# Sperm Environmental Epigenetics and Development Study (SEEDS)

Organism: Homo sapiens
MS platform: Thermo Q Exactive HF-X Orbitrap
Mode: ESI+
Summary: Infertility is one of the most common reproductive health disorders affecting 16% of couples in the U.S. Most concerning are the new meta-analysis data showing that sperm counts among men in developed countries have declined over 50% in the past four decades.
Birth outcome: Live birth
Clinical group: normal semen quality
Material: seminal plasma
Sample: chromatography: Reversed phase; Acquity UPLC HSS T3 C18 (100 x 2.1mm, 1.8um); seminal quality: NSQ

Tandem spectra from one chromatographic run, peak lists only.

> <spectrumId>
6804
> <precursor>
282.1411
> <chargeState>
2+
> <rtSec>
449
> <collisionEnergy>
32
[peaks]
55.3558 = 135
70.0646 = 215
112.0873 = 127
243.1194 = 271
253.8830 = 686
264.1329 = 291
273.1314 = 240
284.0287 = 176
300.0613 = 999

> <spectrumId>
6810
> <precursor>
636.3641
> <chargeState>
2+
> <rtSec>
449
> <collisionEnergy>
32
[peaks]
101.0710 = 509
129.1021 = 377
147.1131 = 194
185.1648 = 999
213.1594 = 501
231.0975 = 230
261.1557 = 504
360.2257 = 403
521.2833 = 406
530.2869 = 254
627.3562 = 202
636.3570 = 245
931.5089 = 416
1059.5718 = 278

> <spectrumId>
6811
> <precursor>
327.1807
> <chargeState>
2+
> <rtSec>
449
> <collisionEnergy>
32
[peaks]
107.0490 = 125
110.0713 = 121
119.0493 = 189
123.0440 = 302
147.0442 = 205
165.0548 = 232
272.1706 = 60
281.1755 = 339
281.6763 = 87
304.1779 = 859
304.6791 = 303
327.1816 = 999
334.2385 = 264
443.3010 = 63

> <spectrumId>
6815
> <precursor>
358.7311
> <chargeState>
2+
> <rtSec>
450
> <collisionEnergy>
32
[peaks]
74.0601 = 187
84.0444 = 85
84.0808 = 100
86.0965 = 409
101.0711 = 120
129.1023 = 159
130.0864 = 137
147.1129 = 235
187.1442 = 999
188.1472 = 72
215.1390 = 317
243.1330 = 128
260.1969 = 151
502.3241 = 234

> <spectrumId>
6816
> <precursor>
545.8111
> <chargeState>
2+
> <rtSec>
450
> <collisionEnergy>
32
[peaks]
84.0809 = 203
86.0966 = 353
87.0553 = 166
110.0716 = 373
120.0814 = 597
129.1024 = 209
267.1335 = 199
399.2001 = 349
442.2694 = 331
536.8065 = 402
537.3052 = 295
545.8114 = 999
615.2450 = 189
825.3817 = 213

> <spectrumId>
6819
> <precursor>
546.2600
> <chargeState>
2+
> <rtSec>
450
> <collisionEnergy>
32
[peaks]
84.0808 = 216
86.0965 = 434
87.0552 = 224
110.0716 = 484
120.0813 = 999
129.1024 = 256
267.1331 = 295
399.1986 = 573
399.7024 = 142
442.2703 = 315
536.8052 = 472
537.3021 = 304
615.2515 = 293
825.3854 = 300

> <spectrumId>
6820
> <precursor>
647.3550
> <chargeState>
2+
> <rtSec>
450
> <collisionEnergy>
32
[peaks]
101.0709 = 58
110.0714 = 274
120.0804 = 60
129.1023 = 100
136.0758 = 67
147.1127 = 38
185.1649 = 91
226.1188 = 34
261.1565 = 35
636.8131 = 37
637.0665 = 37
647.3557 = 999
694.3513 = 37
953.4856 = 39

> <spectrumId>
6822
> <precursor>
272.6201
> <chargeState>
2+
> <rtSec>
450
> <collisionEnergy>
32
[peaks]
110.0712 = 161
156.0760 = 302
202.9109 = 458
216.8911 = 139
218.8689 = 200
219.5668 = 146
220.8827 = 173
230.9052 = 231
240.5886 = 347
249.5942 = 139
254.6110 = 242
257.9049 = 167
258.9010 = 999
263.6159 = 165

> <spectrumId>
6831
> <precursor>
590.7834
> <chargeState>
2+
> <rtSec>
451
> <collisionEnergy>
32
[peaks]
110.0714 = 275
113.0708 = 168
156.0769 = 363
195.1128 = 85
212.1393 = 522
240.1344 = 318
568.7882 = 999
569.2885 = 467
590.7853 = 99
669.3300 = 104
760.3820 = 77
798.3760 = 223
897.4410 = 334
898.4494 = 99

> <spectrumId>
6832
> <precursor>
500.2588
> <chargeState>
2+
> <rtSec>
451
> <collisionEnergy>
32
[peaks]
70.0652 = 133
72.0808 = 891
88.0393 = 138
113.0709 = 294
114.0551 = 140
195.1130 = 136
201.1230 = 153
212.1393 = 999
240.1340 = 516
251.1383 = 121
532.2734 = 301
661.3156 = 421
760.3828 = 762
761.3851 = 217

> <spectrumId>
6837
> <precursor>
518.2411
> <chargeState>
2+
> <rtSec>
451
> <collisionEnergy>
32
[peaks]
72.0810 = 477
84.0441 = 398
84.0804 = 389
86.0964 = 716
105.0660 = 334
110.0708 = 999
120.0806 = 474
186.1233 = 325
188.0708 = 451
203.0667 = 320
205.0974 = 388
603.3168 = 423
669.3555 = 534
732.3665 = 578

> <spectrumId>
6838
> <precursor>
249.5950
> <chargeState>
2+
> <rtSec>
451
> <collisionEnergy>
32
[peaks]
55.0545 = 118
56.1545 = 112
84.9590 = 181
86.8974 = 109
188.9686 = 139
192.9110 = 152
219.5672 = 129
220.9040 = 144
234.9506 = 230
240.5894 = 999
241.0901 = 192
249.5950 = 218
426.1253 = 154

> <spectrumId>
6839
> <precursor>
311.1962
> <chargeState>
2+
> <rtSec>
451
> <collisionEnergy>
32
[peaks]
69.0701 = 108
110.0715 = 326
156.0771 = 154
256.1858 = 391
256.6849 = 187
265.1910 = 261
265.6920 = 90
279.1883 = 343
279.6855 = 171
287.6701 = 269
288.1939 = 790
288.6950 = 248
302.1902 = 175
311.1987 = 999

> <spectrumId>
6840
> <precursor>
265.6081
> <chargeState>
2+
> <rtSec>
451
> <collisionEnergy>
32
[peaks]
55.0544 = 195
210.5615 = 105
219.5653 = 311
220.9965 = 111
228.5734 = 106
231.5855 = 186
232.9976 = 103
237.9090 = 102
240.5898 = 999
241.0904 = 221
249.5959 = 358
251.0098 = 93
408.1144 = 217
426.1284 = 146

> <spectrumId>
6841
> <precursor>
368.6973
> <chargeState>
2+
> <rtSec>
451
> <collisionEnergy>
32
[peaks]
84.0810 = 197
110.0714 = 339
112.0868 = 241
175.1194 = 636
228.5965 = 517
257.1238 = 195
315.1929 = 249
333.2068 = 275
350.2012 = 999
350.6864 = 236
351.1971 = 255
359.6942 = 362
368.6966 = 200
430.2022 = 494

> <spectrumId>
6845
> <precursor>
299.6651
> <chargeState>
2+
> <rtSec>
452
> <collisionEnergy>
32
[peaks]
84.0439 = 482
110.0711 = 469
130.0496 = 238
141.0910 = 445
156.0761 = 336
160.0561 = 441
169.0592 = 582
211.1323 = 432
281.0501 = 999
282.0529 = 240
283.0430 = 468
285.0278 = 448
291.1589 = 299
302.0607 = 366

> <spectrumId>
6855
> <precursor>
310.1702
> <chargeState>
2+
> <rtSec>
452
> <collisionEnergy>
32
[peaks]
84.0443 = 111
85.0284 = 159
110.0715 = 344
130.0500 = 163
156.0761 = 126
204.6360 = 243
246.1490 = 73
274.1880 = 122
278.1634 = 124
287.1675 = 999
287.6684 = 317
292.2049 = 94
310.1687 = 918
334.2416 = 81

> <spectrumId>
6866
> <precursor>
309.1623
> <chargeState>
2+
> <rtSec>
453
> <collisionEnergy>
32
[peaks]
69.0700 = 247
85.0648 = 201
95.0853 = 183
107.0857 = 189
111.0804 = 265
131.0855 = 251
133.1010 = 195
145.1013 = 274
171.1169 = 224
179.1068 = 189
233.1530 = 267
255.1741 = 403
273.1846 = 999
291.1953 = 865

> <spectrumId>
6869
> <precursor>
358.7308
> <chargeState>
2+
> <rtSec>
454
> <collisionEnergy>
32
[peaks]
74.0600 = 159
84.0439 = 91
84.0801 = 154
86.0967 = 444
101.0703 = 112
110.0715 = 153
129.1028 = 194
130.0869 = 115
147.1134 = 260
187.1447 = 999
215.1390 = 282
243.1343 = 108
260.1990 = 185
502.3195 = 308

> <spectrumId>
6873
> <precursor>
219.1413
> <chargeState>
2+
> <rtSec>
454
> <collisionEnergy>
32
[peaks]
114.1027 = 96
126.0789 = 116
132.0788 = 642
147.0840 = 389
153.0841 = 999
153.5856 = 144
159.0839 = 202
160.0920 = 125
201.1308 = 592
201.6329 = 121
205.0122 = 169
210.1363 = 702
210.6379 = 143
219.1411 = 345

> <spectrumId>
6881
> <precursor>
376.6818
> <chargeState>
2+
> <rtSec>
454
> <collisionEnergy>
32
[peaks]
86.0969 = 489
88.0388 = 176
110.0715 = 607
112.1135 = 103
114.0557 = 102
116.0709 = 103
120.0804 = 252
156.0764 = 999
156.1013 = 141
201.1229 = 203
227.1383 = 195
253.1190 = 248
271.1284 = 221
454.2284 = 170

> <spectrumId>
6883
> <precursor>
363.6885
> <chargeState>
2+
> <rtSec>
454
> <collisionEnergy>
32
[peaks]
70.0654 = 597
80.8016 = 392
81.0705 = 412
84.0450 = 457
84.0812 = 535
110.0713 = 999
111.6577 = 360
136.0769 = 575
195.0901 = 490
202.6523 = 482

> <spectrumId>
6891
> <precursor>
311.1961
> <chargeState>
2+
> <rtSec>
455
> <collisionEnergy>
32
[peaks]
70.0653 = 261
84.0808 = 157
110.0715 = 272
255.6794 = 421
264.6859 = 258
278.6809 = 395
279.1847 = 202
287.6876 = 999
288.1952 = 457
288.7091 = 514
289.2163 = 171
296.9217 = 171
301.6842 = 333
402.3073 = 164

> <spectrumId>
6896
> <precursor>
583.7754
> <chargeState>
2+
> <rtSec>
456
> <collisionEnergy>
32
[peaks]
86.0964 = 124
110.0714 = 342
113.0708 = 139
156.0770 = 318
212.1395 = 455
240.1346 = 250
532.2659 = 134
553.2656 = 75
561.7805 = 999
562.2831 = 473
669.3258 = 227
784.3594 = 211
883.4302 = 255
884.4368 = 103

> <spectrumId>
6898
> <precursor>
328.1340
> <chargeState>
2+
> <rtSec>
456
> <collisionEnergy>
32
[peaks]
84.0447 = 131
86.0965 = 560
98.9845 = 60
101.0710 = 49
110.0723 = 48
201.1247 = 50
271.5944 = 45
282.0414 = 47
305.1871 = 44
319.6262 = 70
328.1355 = 999
383.0914 = 58
524.1664 = 47
542.1721 = 115

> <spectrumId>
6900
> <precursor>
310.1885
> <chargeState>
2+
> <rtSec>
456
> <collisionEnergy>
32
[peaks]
69.0701 = 78
110.0716 = 211
246.1739 = 48
255.1779 = 315
255.6785 = 120
264.1838 = 213
264.6839 = 58
278.1813 = 350
278.6803 = 182
287.1860 = 748
287.6895 = 282
301.1823 = 163
301.6823 = 65
310.1901 = 999

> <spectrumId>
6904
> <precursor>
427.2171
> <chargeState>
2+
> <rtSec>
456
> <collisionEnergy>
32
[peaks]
72.0805 = 883
84.0444 = 297
86.0961 = 999
110.0715 = 480
185.1664 = 476
246.2843 = 267
272.3954 = 249
283.9787 = 228
302.7774 = 211

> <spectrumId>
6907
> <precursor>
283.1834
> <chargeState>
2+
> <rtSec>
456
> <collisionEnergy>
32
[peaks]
84.0443 = 383
130.0494 = 999
162.9259 = 189
256.2913 = 194
268.9805 = 270
285.0116 = 982
301.0626 = 841
391.2970 = 629

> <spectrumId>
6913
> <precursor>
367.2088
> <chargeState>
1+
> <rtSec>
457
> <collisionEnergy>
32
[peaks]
70.0653 = 90
86.0964 = 92
110.0712 = 272
193.1405 = 70
196.1335 = 72
267.8500 = 71
276.1287 = 75
302.7732 = 95
349.1989 = 214
367.2090 = 999

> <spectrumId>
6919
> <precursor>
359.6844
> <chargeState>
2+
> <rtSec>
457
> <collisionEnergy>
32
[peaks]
74.0601 = 121
84.0445 = 68
86.0965 = 999
87.1002 = 36
102.0548 = 36
119.0816 = 149
132.1021 = 445
195.0763 = 58
227.0643 = 32
230.1134 = 166
244.0918 = 40
245.0759 = 45
345.1394 = 115
474.1816 = 92

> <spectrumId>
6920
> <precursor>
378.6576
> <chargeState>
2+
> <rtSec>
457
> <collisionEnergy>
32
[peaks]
86.0964 = 696
220.5576 = 51
241.0615 = 55
264.1022 = 41
267.0763 = 161
300.1031 = 299
300.6023 = 47
322.1170 = 85
339.0561 = 42
339.1357 = 123
356.6450 = 999
357.1482 = 274
378.6576 = 565
599.2018 = 102

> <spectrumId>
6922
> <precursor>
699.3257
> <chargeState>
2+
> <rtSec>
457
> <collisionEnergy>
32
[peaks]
110.0715 = 948
159.0931 = 114
195.0857 = 63
213.0972 = 400
228.0989 = 80
639.8181 = 93
662.3234 = 64
677.3320 = 999
677.8315 = 509
699.3319 = 213
1042.4662 = 73
1113.5841 = 97
1141.5764 = 155
1142.5449 = 66

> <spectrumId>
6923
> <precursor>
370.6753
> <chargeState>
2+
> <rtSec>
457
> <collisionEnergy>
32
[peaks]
74.0601 = 999
84.0446 = 394
86.0965 = 868
119.0820 = 427
132.1018 = 454
195.0759 = 184
230.1137 = 260
331.6345 = 178
348.6585 = 167
370.6742 = 307
396.2091 = 168
496.1701 = 175
511.2382 = 337
639.2974 = 237

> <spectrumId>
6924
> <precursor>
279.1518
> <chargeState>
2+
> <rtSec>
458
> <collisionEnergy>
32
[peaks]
60.0445 = 480
79.5515 = 101
81.0707 = 161
88.0393 = 97
106.0499 = 261
110.0717 = 237
149.0234 = 936
208.8819 = 153
247.1485 = 110
256.6892 = 94
270.1464 = 999
270.6514 = 209
434.2405 = 181
556.8942 = 102

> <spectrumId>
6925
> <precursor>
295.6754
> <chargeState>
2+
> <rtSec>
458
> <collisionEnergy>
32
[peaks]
84.0448 = 333
84.0810 = 542
177.8653 = 354
190.8742 = 527
208.8825 = 772
215.7054 = 392
218.8694 = 336
225.8850 = 343
236.8777 = 999
250.8939 = 973
263.8966 = 342
268.9031 = 521
281.9113 = 722
286.6732 = 286

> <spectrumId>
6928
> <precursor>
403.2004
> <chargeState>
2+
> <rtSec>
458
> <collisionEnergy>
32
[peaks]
84.0442 = 192
84.0808 = 126
86.0965 = 999
101.0712 = 96
102.0548 = 176
110.0721 = 100
116.0710 = 93
129.1019 = 58
132.1020 = 640
148.0602 = 63
161.0921 = 71
195.0866 = 84
244.0944 = 100
317.2095 = 65

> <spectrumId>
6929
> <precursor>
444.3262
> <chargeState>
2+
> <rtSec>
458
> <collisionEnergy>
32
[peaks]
72.0810 = 161
81.0697 = 154
84.0442 = 107
84.0809 = 419
86.0962 = 155
110.0712 = 999
112.1122 = 390
129.1387 = 143
136.0872 = 112
426.2660 = 300
426.8121 = 132
427.2572 = 160
435.3202 = 617
435.8234 = 226

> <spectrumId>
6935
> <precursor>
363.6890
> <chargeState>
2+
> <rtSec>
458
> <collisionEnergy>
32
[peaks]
84.0444 = 110
86.0965 = 999
110.0720 = 145
132.1021 = 345
167.0938 = 66
178.0612 = 59
195.0879 = 137
276.0965 = 58
281.0312 = 79
299.0988 = 209
336.1210 = 78
345.6791 = 61
353.0177 = 115
376.1607 = 91

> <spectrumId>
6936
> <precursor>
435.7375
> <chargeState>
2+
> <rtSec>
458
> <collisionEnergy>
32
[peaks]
72.0809 = 999
113.0710 = 262
114.0551 = 173
195.1131 = 143
201.1234 = 156
212.1395 = 796
240.1342 = 330
251.1385 = 142
274.1863 = 140
287.1345 = 137
403.2309 = 369
405.7032 = 197
532.2728 = 366
631.3428 = 607

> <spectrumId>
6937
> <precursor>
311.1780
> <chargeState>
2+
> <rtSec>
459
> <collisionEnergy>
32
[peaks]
84.0444 = 179
85.0285 = 154
110.0715 = 272
130.0501 = 153
219.1685 = 136
233.1647 = 164
247.1623 = 347
247.6638 = 121
256.1814 = 256
265.1910 = 149
270.1655 = 166
279.1867 = 202
288.1800 = 999
288.6802 = 336

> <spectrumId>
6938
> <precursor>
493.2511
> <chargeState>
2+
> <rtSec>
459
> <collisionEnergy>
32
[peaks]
72.0809 = 963
88.0395 = 173
113.0709 = 307
114.0552 = 172
187.1079 = 149
195.1127 = 157
212.1395 = 999
239.1505 = 167
240.1341 = 466
251.1394 = 142
463.2159 = 143
532.2726 = 659
647.3000 = 389
746.3672 = 530

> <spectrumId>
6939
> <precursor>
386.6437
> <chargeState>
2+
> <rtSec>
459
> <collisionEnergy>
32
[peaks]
74.0603 = 234
84.0441 = 115
86.0965 = 999
110.0711 = 80
132.1019 = 335
156.0768 = 152
212.0099 = 72
258.0189 = 84
283.0485 = 164
347.1108 = 72
364.6305 = 226
365.1318 = 80
368.7008 = 133
386.6441 = 95

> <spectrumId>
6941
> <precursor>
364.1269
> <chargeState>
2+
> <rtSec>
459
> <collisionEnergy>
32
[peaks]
74.0472 = 69
84.0447 = 154
84.0807 = 66
86.0965 = 999
110.0717 = 279
132.1025 = 304
167.0920 = 74
195.0881 = 136
276.0914 = 90
299.0988 = 82
299.5987 = 61
336.1225 = 99
336.9377 = 80
353.0204 = 103

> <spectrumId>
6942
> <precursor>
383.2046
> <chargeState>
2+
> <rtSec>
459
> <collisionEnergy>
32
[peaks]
70.0654 = 162
158.0925 = 147
175.1192 = 999
225.0921 = 251
234.0978 = 147
243.1036 = 601
286.1507 = 136
304.1600 = 199
311.0864 = 291
365.1944 = 260
374.1985 = 554
374.7013 = 201
383.2082 = 763
459.2195 = 474

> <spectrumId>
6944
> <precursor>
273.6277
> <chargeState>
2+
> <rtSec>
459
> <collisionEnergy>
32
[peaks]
55.0545 = 232
110.0715 = 554
156.0772 = 999
201.5706 = 256
202.9118 = 170
220.8841 = 121
234.5937 = 449
235.0963 = 125
255.6172 = 580
258.9008 = 328
264.6190 = 430
331.1212 = 363
373.1693 = 225
456.1768 = 315

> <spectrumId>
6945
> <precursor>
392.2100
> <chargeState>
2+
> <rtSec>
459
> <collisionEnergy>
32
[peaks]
70.0652 = 103
116.0706 = 711
120.0809 = 999
136.0757 = 51
149.0239 = 58
175.1187 = 178
225.0928 = 58
243.1024 = 136
263.1383 = 447
277.1190 = 318
365.1936 = 53
374.1957 = 124
383.2012 = 89
459.2209 = 102

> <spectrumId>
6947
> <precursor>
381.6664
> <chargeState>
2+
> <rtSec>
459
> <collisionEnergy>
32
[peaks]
77.8409 = 118
81.9537 = 130
84.0449 = 117
86.0966 = 999
110.0718 = 648
132.1044 = 139
205.0846 = 166
247.1099 = 132
302.8156 = 179
376.2126 = 197
404.7112 = 212
490.9991 = 132
533.1856 = 120
595.2033 = 131

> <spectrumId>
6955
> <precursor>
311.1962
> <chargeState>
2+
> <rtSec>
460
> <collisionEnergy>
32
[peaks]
110.0715 = 214
247.1780 = 106
247.6781 = 46
256.1859 = 417
256.6847 = 147
265.1912 = 239
265.6921 = 72
279.1882 = 360
279.6868 = 145
288.1930 = 765
288.6945 = 229
302.1909 = 164
302.6930 = 54
311.1958 = 999

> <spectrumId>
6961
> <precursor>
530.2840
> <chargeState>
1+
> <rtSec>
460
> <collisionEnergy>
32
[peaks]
58.9164 = 32
70.0653 = 20
72.0810 = 20
84.0446 = 38
84.0808 = 37
86.0963 = 35
110.0715 = 72
129.1031 = 30
178.0598 = 38
201.1256 = 19
357.2071 = 25
375.2139 = 879
485.2636 = 57
530.2835 = 999

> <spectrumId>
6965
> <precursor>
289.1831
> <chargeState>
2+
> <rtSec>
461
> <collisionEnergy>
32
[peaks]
84.0808 = 999
110.0717 = 251
156.0771 = 388
201.5720 = 135
234.5944 = 115
255.6183 = 280
256.6852 = 166
264.6215 = 276
265.6929 = 236
271.1700 = 111
273.6279 = 282
280.1793 = 670
280.6832 = 153
289.1855 = 506

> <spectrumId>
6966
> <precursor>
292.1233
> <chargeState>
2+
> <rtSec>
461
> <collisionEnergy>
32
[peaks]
86.0964 = 999
165.0784 = 245
206.0702 = 186
219.8691 = 137
225.0191 = 129
232.0855 = 131
234.6109 = 593
235.1122 = 118
260.0825 = 387
261.8880 = 110
277.9207 = 231
278.0949 = 228
355.1294 = 180
470.1536 = 453

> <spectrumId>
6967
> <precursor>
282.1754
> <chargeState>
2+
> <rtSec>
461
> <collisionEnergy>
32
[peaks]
110.0715 = 171
153.3825 = 55
213.1666 = 47
227.1655 = 123
227.6639 = 66
235.8680 = 57
236.1693 = 456
236.6718 = 111
250.1689 = 75
253.8820 = 129
259.1731 = 999
259.6751 = 234
269.0515 = 85
300.0635 = 266

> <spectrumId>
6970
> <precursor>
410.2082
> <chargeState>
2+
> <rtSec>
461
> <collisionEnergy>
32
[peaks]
86.0965 = 999
123.2265 = 133
132.1020 = 449
185.0916 = 157
190.6279 = 145
234.1512 = 159
239.6721 = 137
280.1520 = 170
293.1621 = 210
294.1652 = 779
368.4225 = 168
378.2672 = 599
392.2418 = 563
766.2301 = 142

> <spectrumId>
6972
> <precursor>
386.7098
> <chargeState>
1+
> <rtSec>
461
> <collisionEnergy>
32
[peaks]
84.0441 = 420
84.0804 = 403
86.0961 = 827
107.8946 = 291
110.0714 = 999
130.9571 = 331
156.0768 = 663

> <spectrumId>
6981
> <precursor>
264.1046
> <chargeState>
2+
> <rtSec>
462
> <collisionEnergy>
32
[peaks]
86.0966 = 703
140.0023 = 74
206.5916 = 333
207.0825 = 143
215.5962 = 226
255.0287 = 65
255.1411 = 93
255.5908 = 79
264.1036 = 999
271.0943 = 104
283.0221 = 66
317.0995 = 112
412.1682 = 90
414.1177 = 245

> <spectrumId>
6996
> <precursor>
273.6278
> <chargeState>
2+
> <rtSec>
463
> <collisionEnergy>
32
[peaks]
60.0807 = 76
85.0285 = 999
85.1018 = 93
188.0594 = 104
202.9105 = 118
206.0701 = 208
215.1278 = 347
218.8680 = 56
220.8833 = 60
224.0804 = 49
232.0864 = 169
258.9005 = 168
260.0812 = 298
278.0898 = 176

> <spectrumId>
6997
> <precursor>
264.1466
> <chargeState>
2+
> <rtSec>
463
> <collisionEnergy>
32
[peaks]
81.0702 = 154
86.0964 = 999
110.0719 = 302
116.0711 = 173
206.5920 = 346
207.0851 = 258
215.5972 = 263
246.1428 = 188
255.0345 = 149
255.1455 = 574
255.6450 = 153
283.0214 = 146
412.1729 = 150
414.1141 = 395

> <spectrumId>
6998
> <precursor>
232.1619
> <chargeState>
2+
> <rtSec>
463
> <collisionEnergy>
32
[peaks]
84.0818 = 264
85.0285 = 851
86.0967 = 182
143.0706 = 561
173.0491 = 311
173.0807 = 321
183.9130 = 999
199.9436 = 319
200.1537 = 197
201.0458 = 292
201.9246 = 310
217.9518 = 663
219.0272 = 216
223.1577 = 166

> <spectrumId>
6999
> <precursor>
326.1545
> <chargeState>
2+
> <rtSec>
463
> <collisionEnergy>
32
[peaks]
84.0447 = 75
84.0808 = 71
86.0965 = 349
260.6075 = 119
261.1063 = 38
296.0922 = 39
317.1498 = 89
317.6470 = 57
326.1543 = 999
346.1043 = 56
364.1160 = 43
410.1221 = 40
427.1866 = 39
538.2153 = 61

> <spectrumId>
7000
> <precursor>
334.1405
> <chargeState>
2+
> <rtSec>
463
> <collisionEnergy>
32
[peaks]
84.0446 = 344
84.0810 = 281
86.0965 = 999
129.0661 = 162
132.1019 = 214
197.1287 = 462
268.5936 = 102
284.0697 = 165
294.0552 = 152
311.1418 = 95
312.0638 = 575
325.1365 = 127
334.1425 = 672
536.1734 = 109

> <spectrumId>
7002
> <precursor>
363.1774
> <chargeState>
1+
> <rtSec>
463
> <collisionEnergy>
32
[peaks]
84.0804 = 17
95.9609 = 13
110.0712 = 46
243.1076 = 33
331.1882 = 17
345.1723 = 18
363.1770 = 999

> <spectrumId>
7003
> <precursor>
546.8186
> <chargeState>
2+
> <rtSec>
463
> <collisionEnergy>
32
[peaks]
84.0809 = 203
86.0964 = 360
110.0714 = 200
120.0811 = 168
129.1022 = 260
159.0760 = 246
187.0713 = 102
201.1237 = 266
229.1174 = 134
444.2861 = 388
462.2953 = 115
537.8138 = 478
538.3120 = 262
546.8186 = 999

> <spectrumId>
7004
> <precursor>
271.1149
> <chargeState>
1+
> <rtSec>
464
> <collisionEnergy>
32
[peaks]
80.0777 = 176
123.0424 = 205
137.0574 = 197
197.0787 = 999
200.9154 = 328
203.8843 = 230
228.9083 = 209
256.9068 = 454
257.9037 = 220

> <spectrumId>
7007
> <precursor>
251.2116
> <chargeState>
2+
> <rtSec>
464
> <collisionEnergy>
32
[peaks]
58.0657 = 169
84.0812 = 169
112.1120 = 274
188.9702 = 310
206.9805 = 493
214.1714 = 176
218.9799 = 280
236.9918 = 410
237.0741 = 101
242.6981 = 999
242.7528 = 75
243.1996 = 242
251.2145 = 393
373.2916 = 139

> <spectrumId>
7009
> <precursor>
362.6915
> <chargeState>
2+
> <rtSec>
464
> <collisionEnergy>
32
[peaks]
84.0441 = 424
86.0965 = 999
132.1014 = 242
138.0524 = 920
233.3862 = 195
243.1075 = 279
263.5297 = 251
265.1142 = 428
556.3424 = 291

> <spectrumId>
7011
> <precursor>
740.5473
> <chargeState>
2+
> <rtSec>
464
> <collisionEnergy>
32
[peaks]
102.0549 = 96
110.0715 = 999
120.0811 = 158
129.1025 = 334
136.0754 = 364
266.1266 = 104
367.2124 = 128
395.2044 = 111
666.3156 = 121
903.7874 = 205
904.1116 = 220
904.4436 = 96
941.4438 = 115
941.8210 = 150

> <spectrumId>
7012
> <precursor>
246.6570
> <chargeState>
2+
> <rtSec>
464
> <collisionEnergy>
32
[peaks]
70.0649 = 77
85.0280 = 115
121.0834 = 72
168.9249 = 106
183.9122 = 999
185.9273 = 158
199.9438 = 319
201.9210 = 238
203.9375 = 140
213.9589 = 324
217.9544 = 531
231.9697 = 222
237.1622 = 93
246.6594 = 114

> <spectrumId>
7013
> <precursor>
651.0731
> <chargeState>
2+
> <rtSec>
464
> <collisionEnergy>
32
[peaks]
101.0708 = 147
102.0554 = 163
110.0714 = 999
111.0745 = 94
120.0809 = 501
129.1024 = 355
130.0499 = 91
136.0757 = 355
147.0770 = 95
185.1653 = 132
195.0841 = 133
534.2953 = 106
640.8015 = 103
744.3801 = 90

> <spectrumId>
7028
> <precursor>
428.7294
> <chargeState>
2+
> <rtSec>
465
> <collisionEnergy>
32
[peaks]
72.0809 = 999
110.0722 = 203
113.0715 = 321
141.0664 = 185
187.1096 = 175
212.1389 = 741
239.1531 = 192
240.1338 = 238
251.1376 = 218
274.1882 = 203
398.7004 = 183
403.2285 = 790
518.2639 = 322
617.3268 = 521

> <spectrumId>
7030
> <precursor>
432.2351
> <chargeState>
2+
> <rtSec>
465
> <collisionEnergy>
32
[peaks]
84.0812 = 72
86.0968 = 158
110.0718 = 185
129.1023 = 53
253.0908 = 53
272.1623 = 89
302.8023 = 54
370.2343 = 322
388.2452 = 172
425.5532 = 282
425.8920 = 125
432.2349 = 999
479.2392 = 73
479.7310 = 91

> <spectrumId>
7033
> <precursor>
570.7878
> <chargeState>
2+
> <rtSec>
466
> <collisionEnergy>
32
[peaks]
84.0446 = 567
84.0806 = 510
86.0965 = 888
101.0708 = 347
110.0714 = 735
129.1025 = 999
136.0751 = 340
185.1650 = 298
240.1346 = 168
258.1893 = 174
416.2431 = 224
552.7787 = 245
561.7815 = 949
562.2869 = 381

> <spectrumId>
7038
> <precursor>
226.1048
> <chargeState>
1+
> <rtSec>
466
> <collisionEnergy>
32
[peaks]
61.9486 = 65
113.0212 = 356
164.0791 = 84
194.1169 = 144
200.2422 = 68
226.1068 = 999

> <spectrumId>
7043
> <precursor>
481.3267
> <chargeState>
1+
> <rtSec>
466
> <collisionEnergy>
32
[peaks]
81.0700 = 57
84.0808 = 323
86.0965 = 52
93.0699 = 45
112.1122 = 58
128.0706 = 49
140.0707 = 185
155.1179 = 47
181.0967 = 62
436.3051 = 74
437.3362 = 65
463.3176 = 76
464.3012 = 141
481.3307 = 999

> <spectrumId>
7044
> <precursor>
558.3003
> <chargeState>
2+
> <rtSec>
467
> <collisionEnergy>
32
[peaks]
84.0444 = 92
86.0964 = 310
87.0554 = 126
101.0709 = 111
110.0716 = 87
133.0608 = 999
185.1648 = 130
187.0714 = 304
204.0980 = 453
213.1588 = 80
231.0955 = 82
360.1401 = 74
700.3462 = 70
813.4297 = 105

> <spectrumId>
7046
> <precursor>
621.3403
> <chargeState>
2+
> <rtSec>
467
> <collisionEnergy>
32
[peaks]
86.0965 = 77
102.0550 = 86
129.1023 = 922
130.0500 = 112
147.0765 = 140
186.1237 = 140
197.1290 = 80
234.1083 = 136
240.1342 = 170
419.2249 = 71
548.2729 = 72
595.3452 = 87
621.3409 = 999
647.3365 = 60

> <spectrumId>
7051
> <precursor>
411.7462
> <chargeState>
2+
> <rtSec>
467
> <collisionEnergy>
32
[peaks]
74.0601 = 909
84.0444 = 502
86.0965 = 448
132.1021 = 257
140.0706 = 277
185.0919 = 213
203.1027 = 860
231.0977 = 394
295.1721 = 371
393.2465 = 298
411.7444 = 347
592.3959 = 999
593.3970 = 277
721.4403 = 359

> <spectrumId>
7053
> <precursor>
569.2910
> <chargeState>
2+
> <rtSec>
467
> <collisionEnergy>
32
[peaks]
84.0444 = 435
84.0806 = 226
86.0964 = 999
101.0711 = 360
102.0551 = 174
110.0714 = 479
133.0609 = 281
185.1647 = 863
213.1601 = 339
257.1874 = 240
454.2075 = 188
797.3676 = 272
908.4024 = 210
925.4263 = 296

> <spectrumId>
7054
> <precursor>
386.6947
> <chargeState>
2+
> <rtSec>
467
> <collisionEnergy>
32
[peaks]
84.0444 = 999
86.0965 = 898
101.0708 = 410
110.0711 = 245
129.0662 = 188
132.1018 = 515
156.0762 = 160
197.1285 = 427
241.1186 = 263
243.1328 = 280
248.1139 = 144
254.1490 = 154
257.1206 = 140
298.1375 = 288

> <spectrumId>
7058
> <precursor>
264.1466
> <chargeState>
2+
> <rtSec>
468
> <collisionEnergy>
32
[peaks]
77.6319 = 285
110.0705 = 601
116.0711 = 391
117.0729 = 336
117.4952 = 260
125.9157 = 257
197.3207 = 313
215.5841 = 347
227.4555 = 314
232.1381 = 374
244.1311 = 307
251.0108 = 320
255.1426 = 999
264.1459 = 929

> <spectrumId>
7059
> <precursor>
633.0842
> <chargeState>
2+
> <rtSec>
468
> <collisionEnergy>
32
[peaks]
102.0550 = 204
110.0714 = 164
120.0809 = 241
129.1022 = 999
130.0501 = 191
136.0756 = 132
147.0767 = 199
197.1290 = 216
240.1343 = 241
441.2051 = 180
570.2485 = 123
623.8242 = 135
669.3178 = 226
782.4016 = 258

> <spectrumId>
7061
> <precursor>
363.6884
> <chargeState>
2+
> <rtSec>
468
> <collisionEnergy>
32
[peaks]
70.0657 = 487
84.0443 = 572
84.0802 = 495
110.0711 = 999
112.8368 = 557
154.9146 = 534
175.0683 = 564
195.0853 = 846
246.8318 = 458
274.9119 = 468
525.5842 = 547
591.1522 = 591

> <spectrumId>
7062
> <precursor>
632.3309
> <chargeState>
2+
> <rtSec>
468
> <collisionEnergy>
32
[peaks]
102.0550 = 44
110.0714 = 48
129.1022 = 201
130.0499 = 40
147.0762 = 39
197.1287 = 48
240.1340 = 57
441.2066 = 42
570.2505 = 33
623.3286 = 22
623.8223 = 32
632.3316 = 999
669.3166 = 62
782.4046 = 64

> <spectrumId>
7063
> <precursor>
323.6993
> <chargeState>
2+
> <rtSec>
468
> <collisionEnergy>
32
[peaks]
60.0559 = 58
70.0649 = 124
110.0717 = 125
112.0878 = 80
133.5901 = 58
156.0756 = 101
156.5914 = 90
175.1187 = 173
305.6914 = 67
308.9321 = 55
312.1784 = 125
314.6941 = 999
315.1960 = 339
323.6990 = 245

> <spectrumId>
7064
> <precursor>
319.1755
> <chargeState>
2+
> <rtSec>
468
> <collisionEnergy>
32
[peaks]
95.0857 = 86
110.0711 = 372
130.0501 = 124
156.0771 = 999
169.5776 = 85
178.0989 = 97
178.5817 = 96
202.8738 = 174
218.8696 = 166
220.8847 = 194
222.0851 = 101
260.6438 = 139
299.1989 = 116
322.9514 = 157

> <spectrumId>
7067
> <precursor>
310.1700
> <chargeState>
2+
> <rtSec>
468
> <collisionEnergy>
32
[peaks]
84.0806 = 95
110.0713 = 683
130.0498 = 90
156.0768 = 825
255.1781 = 441
255.6780 = 131
264.1838 = 283
269.1698 = 120
278.1800 = 673
278.6804 = 264
287.1858 = 999
287.6867 = 463
301.1826 = 292
301.6865 = 108

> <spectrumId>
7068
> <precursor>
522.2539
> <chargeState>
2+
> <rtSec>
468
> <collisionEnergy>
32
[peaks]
157.0610 = 184
201.1231 = 290
211.1078 = 218
212.1397 = 493
229.1184 = 217
239.1029 = 274
240.1354 = 341
256.1285 = 722
284.1235 = 384
532.2730 = 581
661.3151 = 810
662.3180 = 205
760.3836 = 999
761.3865 = 302

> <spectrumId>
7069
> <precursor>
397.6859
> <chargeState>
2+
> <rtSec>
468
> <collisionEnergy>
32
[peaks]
81.0697 = 161
84.0442 = 91
86.0961 = 252
110.0714 = 66
112.1117 = 66
207.5099 = 57
215.8668 = 67
280.1916 = 306
281.1943 = 999
302.7945 = 92
319.1549 = 63
375.6911 = 116
379.2716 = 147
486.0140 = 59

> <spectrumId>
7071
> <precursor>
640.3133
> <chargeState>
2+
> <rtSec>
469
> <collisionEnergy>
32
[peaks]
101.0707 = 34
110.0713 = 79
120.0806 = 109
129.1022 = 118
136.0756 = 59
233.1647 = 52
523.7658 = 96
524.2572 = 37
576.2836 = 45
631.3127 = 71
631.8027 = 114
632.3002 = 45
640.3144 = 999
766.0500 = 50

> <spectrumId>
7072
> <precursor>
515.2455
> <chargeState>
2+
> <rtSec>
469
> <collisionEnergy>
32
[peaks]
72.0808 = 999
157.0608 = 114
187.1080 = 133
212.1397 = 216
239.1024 = 171
239.1514 = 131
240.1361 = 145
256.1283 = 424
284.1236 = 226
532.2725 = 649
647.2999 = 504
648.3008 = 118
746.3686 = 546
747.3705 = 140

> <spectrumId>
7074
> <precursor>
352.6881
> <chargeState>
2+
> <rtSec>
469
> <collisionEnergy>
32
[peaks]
51.8283 = 577
92.8104 = 614
93.8449 = 614
110.0720 = 803
236.1630 = 902
352.6866 = 999
367.2062 = 662
448.6491 = 684
682.3994 = 786

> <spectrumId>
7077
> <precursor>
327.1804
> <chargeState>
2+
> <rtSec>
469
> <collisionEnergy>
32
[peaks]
51.8702 = 328
61.9241 = 330
73.7326 = 298
98.9838 = 999
110.0720 = 516
156.0788 = 376
295.1883 = 379
318.1682 = 409
348.5575 = 359
352.2380 = 302
537.0992 = 366
